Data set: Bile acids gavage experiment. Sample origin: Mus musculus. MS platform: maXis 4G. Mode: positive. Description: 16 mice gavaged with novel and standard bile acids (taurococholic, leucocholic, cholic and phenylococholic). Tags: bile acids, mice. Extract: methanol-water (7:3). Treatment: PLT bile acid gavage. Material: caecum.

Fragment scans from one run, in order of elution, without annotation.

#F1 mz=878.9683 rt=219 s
[740.8716,999 741.3712,648 741.8731,375 260.1916,362 277.1513,312 585.3576,238 375.2139,235 487.2797,229 672.3660,202 877.3861,143 870.4243,135 249.1557,130 558.3256,122 376.2177,120 147.1159,117 673.3749,113 374.2006,100 732.3604,99 742.3794,94 261.1954,93 282.1791,91 876.4478,90]

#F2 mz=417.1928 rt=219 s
[110.0747,999 237.1211,677 156.0796,658 136.0794,649 243.1090,377 120.0847,370 143.1207,332 235.1204,308 283.1497,255 166.0587,249 121.0874,234 197.1354,172 285.1325,171 159.0848,165 86.1038,163 175.1181,159 201.1148,145 236.1255,145 225.0870,140 215.1356,134 171.1096,132 207.1236,132]

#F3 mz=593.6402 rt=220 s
[249.1578,999 136.0774,567 260.1944,378 183.1495,358 277.1512,316 263.1400,204 250.1605,188 201.1239,175 211.1434,165 129.1028,152 217.1361,150 147.1153,133 186.1250,132 86.1035,125 245.1268,104 359.1719,89 130.0919,78 229.1162,78 427.2088,78 214.1178,74 169.1349,70 282.1886,68]

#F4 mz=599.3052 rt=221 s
[249.1553,999 136.0788,742 213.1614,372 314.2065,337 296.1951,296 185.1682,288 260.2089,258 86.0998,228 120.0824,200 277.1566,197 201.1222,192 229.0976,187 147.1159,174 358.1527,158 183.1535,157 597.3076,151 215.1358,140 199.1831,132 477.2666,129 272.1745,127 260.1831,126 250.1610,124]

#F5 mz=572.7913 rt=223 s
[346.0891,999 201.1239,500 129.1060,425 230.0772,358 86.1022,324 202.0813,321 231.0580,318 215.1426,277 571.2704,271 120.0866,256 189.1297,250 84.0848,220 417.1646,214 342.2108,210 115.0900,206 229.1193,196 184.0799,189 213.1267,184 159.0766,182 359.1265,179 136.0783,177 102.0589,175]

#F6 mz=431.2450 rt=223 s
[216.1219,999 233.1275,320 261.1187,320 201.1088,285 110.0771,212 217.1276,207 229.1005,199 153.1061,181 120.0854,172 183.1177,169 147.1138,144 123.1249,138 136.0786,138 235.1083,133 260.1944,127 199.1805,126 173.1301,122 84.0499,121 200.1351,121 86.1035,115 159.0678,115 345.2186,111]

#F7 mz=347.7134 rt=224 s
[251.1525,999 110.0756,651 223.1550,546 178.1381,398 302.1591,315 344.1656,233 233.1400,185 86.1000,167 132.1058,151 268.1726,147 180.1075,135 345.1771,132 138.0681,132 120.0846,101 84.0837,100 299.1490,82 252.1567,80 93.0497,75 157.1384,71 271.1110,67 235.1644,65 234.1011,64]

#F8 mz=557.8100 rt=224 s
[217.1365,999 245.1319,296 486.2968,274 172.1164,171 272.1240,162 316.1659,100 185.1327,97 327.2061,95 201.1233,94 215.1389,93 487.3040,80 218.1415,76 199.1837,75 229.1573,75 219.1307,73 229.1143,68 260.1961,62 227.1088,59 213.1630,59 147.1155,53 214.1179,52 86.1010,47]

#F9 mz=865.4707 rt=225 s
[865.4776,999 529.2985,565 284.1979,406 658.3427,365 171.1150,352 371.2303,290 844.4108,271 440.2462,239 511.2846,215 443.2142,195 863.4234,183 630.3460,181 862.4496,175 863.3684,165 285.2022,154 844.4627,144 542.2883,143 863.9584,140 327.1648,136 416.2202,129 863.4743,128 343.2339,122]

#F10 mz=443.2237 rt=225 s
[225.0911,999 114.1063,572 267.1019,470 443.2262,398 285.1121,227 107.0534,165 120.0846,153 384.1779,145 131.1311,130 147.0498,122 253.0868,110 425.2119,108 226.0956,105 260.1267,104 173.0640,88 136.0794,87 97.0803,87 86.1010,82 366.1680,69 129.1098,67 286.1142,66 268.1028,65]

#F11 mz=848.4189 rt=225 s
[542.2820,999 443.2155,469 845.4767,423 844.4666,326 543.2911,299 848.4282,278 429.1996,240 846.4644,180 807.9995,135 328.1872,134 514.2903,115 444.2169,106 487.2480,97 430.2042,94 544.2864,87 314.1744,77 329.1866,59 616.2863,58 701.3784,56 515.3014,56 620.2415,54 272.1757,53]

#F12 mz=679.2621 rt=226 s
[679.2593,999 274.1007,688 201.0829,595 254.1124,537 114.0602,449 147.1164,387 199.1824,350 227.1685,348 183.0792,317 234.1417,308 159.0935,295 173.0930,280 131.0847,259 677.3171,249 273.1268,225 215.1430,214 272.1295,196 303.1628,192 387.1533,188 130.0742,187 219.1323,176 187.1031,169]

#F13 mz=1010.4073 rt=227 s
[1010.4083,999 234.1405,228 630.2379,223 573.2258,215 999.4066,180 998.9147,176 999.8911,162 420.2174,143 147.1120,118 793.3071,114 387.1556,109 999.9613,98 794.3103,96 274.0990,89 1008.4851,82 1007.5331,75 235.1498,75 984.5319,73 159.0872,69 1006.5051,69 1008.3873,69 643.9908,65]

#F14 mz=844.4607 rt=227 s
[844.4650,999 187.1146,163 215.1109,126 229.1516,122 444.2166,119 359.1996,109 213.1616,106 243.1392,106 227.1156,102 175.1169,101 340.1592,100 343.1219,98 362.1501,98 217.0758,93 185.1639,93 86.0988,91 292.1331,91 263.1413,88 226.1212,87 411.2168,87 120.0813,83 443.2176,81]

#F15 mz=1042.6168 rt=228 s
[303.1567,999 229.1535,834 624.2847,791 1017.8552,769 616.2336,748 274.1479,705 809.4969,705 387.1456,697 513.2443,690 557.2780,683 837.0709,662 603.2525,647 744.9043,633 407.2054,625 506.2893,625 599.2522,625 545.2522,618 861.8340,618 276.1245,611 734.3619,611 923.1979,604 1040.5415,604]

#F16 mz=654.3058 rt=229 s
[136.0794,999 147.1152,281 471.2519,211 199.1800,185 637.2466,162 261.1223,129 147.0774,126 159.0942,124 129.1051,115 412.7173,114 398.7208,109 233.1293,108 137.0780,92 407.1951,91 120.0875,89 201.1227,88 357.1799,87 124.0885,86 258.1451,84 227.1765,83 391.2112,82 130.0646,80]

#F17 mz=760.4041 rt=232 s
[760.4032,999 500.2462,357 419.1992,318 518.2589,305 501.2433,214 332.1571,190 575.2844,190 185.0914,174 234.1440,169 674.3596,165 120.0848,156 303.1682,152 401.1810,145 674.3354,145 758.4187,133 757.4091,121 420.1956,120 675.3455,118 472.2478,109 201.1343,106 490.2744,105 199.1864,103]

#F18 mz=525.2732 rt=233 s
[218.1029,999 331.1830,803 288.2043,469 201.1224,393 120.0831,336 175.1190,246 173.1286,217 86.0988,212 219.1074,200 523.3218,200 332.1957,194 525.2790,194 217.1394,191 199.1745,188 487.3007,184 245.1187,166 110.0738,165 143.1205,154 185.0926,152 233.0903,150 200.0953,145 313.1549,141]

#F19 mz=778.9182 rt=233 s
[498.2537,999 778.9200,886 603.2963,698 403.1819,632 385.1693,588 298.1386,504 585.2881,420 516.2686,413 316.1495,379 499.2525,293 487.2958,280 416.2589,250 604.2987,229 480.2430,203 288.2025,191 567.2731,167 288.1551,165 175.1200,158 586.2981,131 470.2561,125 488.2703,119 621.3409,116]

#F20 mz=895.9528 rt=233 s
[895.9564,999 380.1406,936 493.2216,676 475.2258,497 381.1426,259 689.3470,213 494.2313,158 251.1028,131 894.4294,126 304.1595,120 465.2331,100 893.4133,100 649.8243,99 802.4440,83 495.2265,77 243.1181,77 706.3925,73 706.8802,71 229.1435,70 476.2195,70 892.3962,67 763.6078,66]

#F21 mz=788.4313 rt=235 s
[272.1567,999 517.2758,920 419.2301,617 242.1507,567 489.2764,500 370.2056,460 788.4197,351 472.2487,349 518.2822,328 197.1303,262 387.1607,256 276.1282,216 273.1609,206 101.0751,204 299.1676,195 389.2056,185 171.1152,153 500.2544,152 420.2264,150 361.2235,141 344.1902,137 490.2841,136]

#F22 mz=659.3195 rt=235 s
[136.0794,999 215.1408,562 251.1031,173 233.1279,136 637.2478,136 183.1494,130 185.1637,117 412.7224,105 159.0958,105 229.1196,102 86.1004,100 261.1206,97 216.1415,96 129.1019,96 137.0821,94 398.7236,88 229.1530,88 120.0867,86 276.1583,85 147.0458,81 327.6685,80 412.1721,79]

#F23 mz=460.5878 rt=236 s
[207.1135,999 120.0856,735 244.1647,549 235.1069,438 277.1166,304 364.1449,286 129.1060,259 159.1127,218 215.1368,186 244.1270,186 187.1070,175 249.1221,174 243.1298,139 233.1640,134 147.1141,124 208.1152,115 414.2312,115 390.1978,103 226.1555,99 245.1674,97 102.0596,96 334.1367,91]

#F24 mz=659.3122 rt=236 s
[136.0777,999 215.1375,539 637.2545,308 233.1260,252 137.0825,242 147.1114,175 120.0883,134 407.1938,126 191.1228,119 130.0892,117 86.1025,110 522.2198,107 240.1303,106 656.3221,106 290.1522,102 187.1440,102 263.1379,100 199.1891,98 276.1487,97 273.1304,96 657.3401,93 657.4096,91]

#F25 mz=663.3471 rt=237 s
[215.1402,999 229.1171,131 136.0786,121 216.1420,114 86.1043,104 159.0921,104 201.1204,84 303.1681,83 661.3354,79 199.1087,72 227.1764,70 185.1311,67 157.1327,66 120.0820,62 660.3309,61 270.1470,56 272.1663,54 233.1310,53 213.1174,53 221.1309,52 427.2552,52 460.2674,52]

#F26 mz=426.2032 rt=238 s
[180.1040,999 181.1060,167 86.1013,112 249.0500,94 126.0995,90 201.1252,83 186.1187,80 177.0563,79 299.1390,69 249.1784,68 269.1493,67 194.1146,66 158.0735,63 110.0764,61 270.0636,58 172.0616,58 294.1472,58 352.1101,58 159.0965,55 187.1490,55 399.1980,54 182.1099,53]

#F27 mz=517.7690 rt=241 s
[215.1358,999 233.1436,789 284.1882,693 171.1140,373 385.2383,357 187.1465,330 143.1160,282 346.2262,233 110.0758,205 328.2250,201 498.3172,179 199.1731,178 86.1041,165 272.1640,153 516.2371,147 201.1202,134 285.1969,130 195.0871,128 367.2173,122 197.1281,118 173.1269,115 132.0989,112]

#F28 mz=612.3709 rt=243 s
[157.1356,999 242.1504,810 185.1280,644 355.2329,624 454.3009,563 270.1787,507 327.2379,469 341.2163,256 158.1374,167 426.3015,164 383.2640,157 86.1014,129 328.2412,128 455.3025,127 567.3843,124 186.1361,122 431.2605,118 342.2208,110 340.1831,109 143.1190,106 243.1521,102 171.1161,100]

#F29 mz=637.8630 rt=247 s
[227.1763,999 199.1827,548 326.2444,468 425.3136,158 199.1463,140 327.2496,126 171.1536,94 228.1794,83 200.1854,78 362.2093,63 277.1562,54 588.3690,54 404.2308,51 136.0804,50 312.2256,49 213.1603,49 475.2899,46 397.3130,45 229.1584,44 185.1665,43 187.1110,42 215.1071,42]

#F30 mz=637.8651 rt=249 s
[227.1756,999 326.2416,560 199.1808,512 425.3103,200 199.1456,144 228.1790,143 327.2473,122 425.7103,94 397.3175,85 588.3719,82 489.3053,74 136.0779,69 344.1814,68 171.1515,68 637.8677,67 200.1845,66 312.2263,61 86.1020,61 213.1581,60 426.3134,55 362.2078,52 475.2884,49]

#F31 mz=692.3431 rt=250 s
[159.0928,999 130.0685,905 147.1169,518 215.1405,360 260.1968,326 187.1016,266 373.2877,255 201.1245,236 500.7343,207 131.0729,196 504.3290,188 187.1512,179 229.1156,168 129.1051,161 235.1199,159 343.1581,155 120.0882,150 86.1025,145 136.0780,143 227.1762,143 303.1656,143 626.2531,140]

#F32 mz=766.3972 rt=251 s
[456.2400,999 428.2494,417 457.2445,308 357.1773,302 201.0874,233 229.1544,175 429.2576,146 255.1370,144 358.1776,137 764.4335,121 258.1135,119 538.7836,111 229.1153,110 539.2805,104 300.1595,102 215.1367,98 259.0948,96 340.1442,95 256.1576,93 385.2062,92 175.1169,92 429.2332,89]

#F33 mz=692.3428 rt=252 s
[130.0675,999 159.0944,872 147.1136,238 86.1042,237 373.2811,235 235.1180,220 187.1458,211 187.0919,168 433.1789,165 626.2725,156 215.1400,151 160.0961,134 504.3206,130 260.1968,125 617.3563,124 173.1312,111 263.1402,110 245.1322,108 503.2981,107 227.1716,96 131.0746,95 617.4058,95]

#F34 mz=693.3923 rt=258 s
[185.1285,999 157.1333,420 284.1917,363 531.3037,212 147.1152,184 424.2477,168 84.0492,143 371.2357,143 570.3183,142 690.2993,141 86.0993,137 285.1887,129 447.2114,128 197.1267,127 333.0558,127 231.0907,125 199.1769,120 186.1334,113 442.2571,111 319.1672,109 630.3749,109 187.1101,108]

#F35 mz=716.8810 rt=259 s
[171.1156,999 143.1207,860 286.1397,693 357.1775,455 470.2639,400 258.1158,309 442.2361,263 226.1196,252 86.1004,246 371.1913,206 284.1736,191 329.1827,176 173.1288,175 120.0864,166 187.0755,155 541.2991,150 287.1448,148 215.1418,141 300.1429,130 129.1040,127 172.1140,127 355.2118,126]

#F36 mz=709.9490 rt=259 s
[214.1190,999 299.2049,371 327.1976,328 244.1645,203 546.8425,179 547.3502,109 186.1222,104 87.1068,82 215.1268,81 300.1584,76 357.2554,75 110.0755,73 244.1273,69 470.3272,68 228.1323,68 299.1491,64 447.2263,64 328.2166,63 197.1220,62 185.0932,61 245.1262,61 472.2369,61]

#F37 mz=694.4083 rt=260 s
[227.1728,999 242.1510,379 340.2576,309 199.1809,291 86.1022,259 557.3689,182 228.1749,161 468.3095,143 157.1319,141 694.4181,121 261.1549,105 185.1322,99 215.1406,98 341.2643,98 272.1756,97 129.1024,96 263.1365,94 225.1272,92 147.1138,92 355.2363,90 469.3202,84 581.3251,82]

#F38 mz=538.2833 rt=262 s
[148.0045,999 502.2553,245 520.2601,160 413.2629,125 120.0841,102 110.0760,82 395.2454,76 199.1509,68 149.9992,65 166.0110,65 126.0218,62 337.2375,59 177.0547,58 251.1464,57 370.1785,57 147.1140,55 180.0973,53 396.2522,52 121.0661,51 411.2352,49 136.0746,48 296.1633,47]

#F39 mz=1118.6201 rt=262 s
[531.2492,999 1118.6163,560 532.2507,405 694.3125,154 695.3105,87 533.2647,73 589.3689,70 588.3760,70 973.5497,65 489.2941,64 871.4877,60 203.1004,57 1110.2185,50 972.5323,47 425.3014,46 560.3764,46 1049.2958,44 697.2944,44 820.2341,43 334.2054,43 590.3724,43 869.1255,43]

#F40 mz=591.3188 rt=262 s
[591.3154,999 343.1657,360 467.2321,290 344.1706,275 589.3201,264 215.1381,245 554.2518,240 468.2401,214 136.0733,139 345.1685,133 229.1546,126 466.2211,126 120.0835,125 243.1257,122 263.1324,122 213.1593,115 86.1013,110 469.2421,109 205.0951,104 183.1501,101 143.1214,98 211.1480,98]

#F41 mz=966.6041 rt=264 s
[966.5953,999 244.1660,860 839.5003,472 726.4160,453 840.5068,409 513.2994,347 385.2483,277 357.2505,235 495.3031,167 470.3325,155 727.4266,151 314.2131,138 570.3275,124 514.3103,112 201.1282,108 296.1998,104 173.1319,96 640.3978,96 709.4081,87 855.4311,83 627.3521,81 444.2293,76]

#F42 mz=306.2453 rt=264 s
[91.0583,999 214.1804,481 92.0619,113 215.1857,92 263.0591,78 206.0807,75 203.1604,67 135.1232,65 269.9298,65 205.0653,64 94.0695,63 105.0382,62 141.1093,56 193.1393,55 95.0901,54 235.0959,54 152.0430,49 176.9881,49 123.1209,48 163.0804,47 211.0216,47 221.1316,47]

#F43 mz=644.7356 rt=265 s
[244.1656,999 201.1244,452 212.1055,432 157.1379,408 325.1845,320 640.4434,313 357.2463,272 86.1015,271 215.1375,262 200.1055,255 313.1879,244 214.1157,229 183.1119,218 173.1298,214 229.1082,214 554.2420,195 546.8518,188 385.2423,184 185.1299,183 628.3534,183 296.1969,182 325.1497,178]

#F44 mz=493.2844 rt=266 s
[244.1675,999 187.1464,473 262.1664,382 234.1692,360 201.1268,333 147.1171,294 129.1049,285 86.1008,281 233.1668,243 261.1619,219 173.1307,205 130.0895,197 116.0749,185 215.1443,174 174.1322,170 491.2902,166 171.1148,153 130.1111,151 357.2571,126 229.1633,121 120.0828,111 200.1037,111]

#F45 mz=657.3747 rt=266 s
[244.1663,999 201.1225,241 226.1586,135 245.1640,135 147.1108,133 129.1028,129 296.2026,103 86.1022,92 286.1752,86 120.0856,82 157.1373,79 303.1744,77 128.1135,73 357.2510,71 187.1411,70 447.2593,68 173.1267,65 187.1121,65 415.2314,65 202.1332,64 314.1836,64 445.2472,63]

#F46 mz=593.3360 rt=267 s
[343.1678,999 344.1743,739 345.1783,154 468.2561,147 593.3419,139 469.2637,98 591.3264,76 466.2410,54 467.2458,46 470.2674,45]

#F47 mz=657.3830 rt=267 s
[244.1651,999 201.1260,405 657.3768,293 447.2671,273 129.1076,212 120.0836,185 247.1323,181 226.1558,172 147.1133,157 173.1249,153 259.1068,148 314.2067,143 202.1325,139 245.1486,129 345.1977,129 84.0870,123 229.1268,123 300.1601,110 655.3254,107 361.1909,103 215.1371,102 249.1343,102]

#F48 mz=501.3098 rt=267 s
[245.1661,999 217.1714,559 134.0984,241 132.0829,216 246.1699,200 218.1732,198 273.1567,179 116.0713,174 98.1002,151 229.1506,139 274.1677,102 120.0836,85 201.1182,80 180.1007,69 136.0807,66 241.1096,65 230.1511,60 188.1416,59 119.0829,56 273.1890,54 259.0995,52 215.1322,51]

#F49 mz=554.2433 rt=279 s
[554.2457,999 536.2368,150 518.2356,97 211.1432,96 552.3824,87 147.1173,82 175.1156,78 552.3254,77 148.0063,77 119.0889,75 157.0773,67 551.4525,67 86.0974,65 219.1335,60 502.2251,60 269.1581,59 157.1040,57 413.2755,56 190.0884,54 144.1074,54 429.1930,54 201.1048,51]

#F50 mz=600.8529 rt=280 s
[244.0905,999 311.1713,714 329.1796,534 187.0705,354 357.1779,342 400.2167,330 391.2340,279 428.2144,274 278.1476,270 245.0957,245 547.3165,232 270.1812,207 227.1730,195 355.2393,189 312.1613,179 541.2878,174 143.1203,160 293.1505,160 147.1139,148 86.0994,144 159.0798,142 258.1377,138]

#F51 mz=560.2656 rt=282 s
[337.2496,999 554.2305,843 120.0828,678 558.2532,669 218.0867,600 159.0947,490 200.1405,481 251.1420,467 84.0834,458 466.2190,449 558.3403,426 163.0493,371 301.0975,367 463.2444,367 136.0550,362 250.1456,362 187.1007,353 183.1150,348 316.1838,348 543.3087,339 137.0277,330 233.1033,330]

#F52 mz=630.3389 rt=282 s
[185.1677,999 213.1624,343 110.0763,228 186.1671,221 86.1037,185 235.1143,178 147.1138,172 136.0756,159 120.0874,157 414.1674,126 229.1152,120 129.1053,117 218.1460,115 327.1365,115 201.1228,110 285.1308,110 529.2122,108 571.2946,98 325.1603,95 215.1349,93 317.2147,86 186.1226,86]

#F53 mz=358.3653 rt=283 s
[358.3636,999 202.2155,269 184.2084,143 200.2016,45 203.2172,44 91.0580,26 185.2065,21 175.0171,20 107.0688,20 171.1116,16 340.3477,15 348.0726,15 245.0220,15 269.1194,15 130.0686,15 272.0353,15 205.8854,14 96.0528,14 97.1098,14 123.0172,13 257.1241,13 261.0815,13]

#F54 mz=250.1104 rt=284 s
[134.0475,999 182.0538,761 165.0241,214 109.0554,167 167.0242,167 150.0022,127 135.0494,121 107.0399,98 96.0372,69 194.0525,69 152.0607,67 183.0568,67 166.0144,66 239.1811,63 125.0147,59 130.0467,55 123.0774,53 211.1525,53 184.0608,52 129.0717,51 173.1392,50 174.9694,50]

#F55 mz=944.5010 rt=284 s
[244.1329,999 427.2842,972 147.1088,954 227.1857,945 323.1496,900 539.2845,891 304.1797,801 305.2012,801 450.2598,783 279.1009,747 887.7051,729 366.2004,693 541.1725,693 307.2241,684 901.9249,684 941.5222,675 884.4674,657 673.3988,648 538.2697,639 561.2509,639 843.6374,630 136.0765,621]

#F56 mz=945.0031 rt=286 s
[945.0000,999 427.2664,533 244.1428,494 431.2785,424 498.2746,404 734.5092,334 424.1707,319 922.0363,319 163.0364,315 815.3243,307 440.1435,292 344.1856,288 725.3953,288 931.4697,288 466.2889,284 84.0853,276 520.2327,276 648.1526,276 871.3670,272 423.1588,268 597.2317,264 925.9350,264]

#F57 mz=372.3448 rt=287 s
[372.3451,999 216.1944,227 202.2181,130 133.1046,64 147.1194,61 105.0742,53 159.1202,52 129.0712,46 119.0893,43 91.0600,40 225.1603,40 137.0644,39 198.1832,39 157.0984,38 184.2026,36 95.0915,34 370.2242,34 198.1387,33 131.0834,33 187.1527,33 299.1897,32 107.0891,30]

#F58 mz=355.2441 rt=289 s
[200.2014,999 202.2170,876 184.2064,260 95.0903,146 97.1065,123 203.2203,122 201.2025,94 355.2408,81 105.0739,70 171.1173,68 198.1854,61 173.1317,49 203.2009,42 120.0831,42 260.1155,41 161.0604,41]

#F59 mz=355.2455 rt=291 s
[200.2004,999 202.2179,427 184.2087,389 198.1841,175 95.0929,106 201.2060,85 91.0576,71 117.0737,70 143.0823,66 137.1349,65 135.1263,62 97.1073,59 145.1010,59 183.1177,58 79.0598,55 105.0769,52 157.1051,52 173.1345,47 194.1208,45 121.0918,42 199.1415,42]

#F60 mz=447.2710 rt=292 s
[151.0782,999 447.2752,160 123.0849,48]

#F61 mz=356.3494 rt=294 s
[200.1995,999 202.2162,647 184.2091,297 198.1806,168 201.1996,149 159.1148,80 95.0913,78 131.0892,76 83.0930,55 97.1080,55 203.2270,47 105.0758,42 143.0867,42]

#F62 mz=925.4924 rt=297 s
[922.0099,999 923.0119,281 921.8857,54 521.3930,49 432.2786,49 413.2675,46 373.2745,44]

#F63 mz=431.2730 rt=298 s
[431.2738,999 161.1349,142 355.2702,125 149.0984,111 159.1205,111 107.0894,95 146.0263,75 211.1057,70 143.0910,70 109.1086,69 133.1032,66 121.1036,65 429.2498,64 195.1431,64 319.2430,62 239.1747,62 97.0726,60 125.1007,59 340.2219,59 153.0912,57 135.1159,56 259.1643,56]
